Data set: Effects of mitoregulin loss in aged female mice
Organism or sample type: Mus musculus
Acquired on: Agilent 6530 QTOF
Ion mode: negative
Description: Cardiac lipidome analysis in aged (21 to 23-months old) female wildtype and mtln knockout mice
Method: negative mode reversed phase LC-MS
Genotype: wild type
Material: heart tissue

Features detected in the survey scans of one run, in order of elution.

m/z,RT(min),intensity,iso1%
355.9,0.21,3.2e2,-
352.7,0.57,2.6e2,-
149.0,0.72,5.3e2,-
330.0,0.74,5.0e2,-
258.1,0.76,4.7e2,-
271.0,0.78,4.4e2,-
273.1,0.78,4.1e2,-
249.0,0.78,3.9e2,-
287.0,0.78,3.7e2,-
209.1,0.78,3.3e2,-
355.1,0.78,3.2e2,-
196.9,0.78,3.2e2,-
236.0,0.80,4.6e2,-
135.0,0.80,4.1e2,-
164.1,0.80,3.7e2,-
112.1,0.80,3.2e2,-
157.0,0.81,5.4e2,-
189.1,0.81,4.8e2,-
219.0,0.81,4.6e2,-
299.1,0.81,3.7e2,-
225.1,0.81,3.5e2,-
128.0,0.81,3.2e2,-
229.0,0.81,2.7e2,-
242.1,0.82,5.2e2,-
283.0,0.82,5.1e2,-
173.0,0.82,5.0e2,-
629.4,0.82,4.9e2,-
812.5,0.82,4.5e2,-
295.1,0.82,3.2e2,-
129.0,0.83,4.8e2,-
490.2,0.83,4.1e2,-
119.0,0.83,3.9e2,-
339.1,0.83,3.7e2,-
386.1,0.84,4.6e2,-
583.4,0.84,3.9e2,-
127.1,0.84,3.6e2,-
289.1,0.84,3.5e2,-
121.0,0.87,4.7e2,-
214.1,0.89,5.2e2,-
137.0,0.89,3.5e2,-
1239.7,0.90,3.0e2,-
219.1,0.93,5.1e2,-
228.2,0.93,2.6e2,-
150.0,0.95,3.3e2,-
193.1,1.07,5.0e2,-
388.2,1.11,5.2e2,-
253.1,1.14,3.7e2,-
282.2,1.14,3.7e2,-
269.1,1.15,4.6e2,-
228.2,1.15,4.6e2,-
1095.7,1.15,3.3e2,-
164.0,1.15,3.2e2,-
214.1,1.16,3.7e2,-
629.4,1.16,3.7e2,-
342.1,1.16,3.2e2,-
353.1,1.17,5.1e2,-
366.1,1.17,4.9e2,-
1378.9,1.17,4.5e2,73
299.1,1.17,4.4e2,-
313.1,1.17,2.5e2,-
465.2,1.20,5.1e2,-
267.1,1.20,3.6e2,-
835.4,1.20,3.5e2,-
223.1,1.20,2.9e2,-
241.1,1.20,2.8e2,-
367.1,1.21,4.2e2,-
239.1,1.21,4.0e2,-
360.2,1.21,3.4e2,-
244.1,1.21,3.1e2,-
363.1,1.21,2.6e2,-
125.0,1.26,5.3e2,-
235.2,1.26,3.3e2,-
453.3,1.27,4.1e2,-
266.2,1.27,3.8e2,-
298.2,1.28,3.6e2,-
445.2,1.28,3.2e2,-
280.2,1.29,5.2e2,-
213.1,1.29,4.3e2,-
443.3,1.30,2.7e2,-
1492.9,1.34,3.1e2,87
581.3,1.35,2.8e2,-
313.2,1.38,4.3e2,-
457.3,1.38,3.7e2,-
425.1,1.39,2.7e2,-
363.2,1.45,4.8e2,-
484.3,1.45,3.6e2,-
215.2,1.47,3.4e2,-
317.2,1.48,4.5e2,-
581.3,1.48,2.7e2,-
535.2,1.49,3.6e2,-
430.3,1.54,3.0e2,-
434.2,1.58,3.9e2,-
473.3,1.66,3.5e2,-
577.1,1.67,3.9e2,-
386.2,1.70,3.8e2,-
629.0,1.71,4.5e2,-
537.1,1.71,3.7e2,-
241.2,1.75,2.3e2,-
269.2,1.81,3.9e2,-
233.2,1.83,5.0e2,-
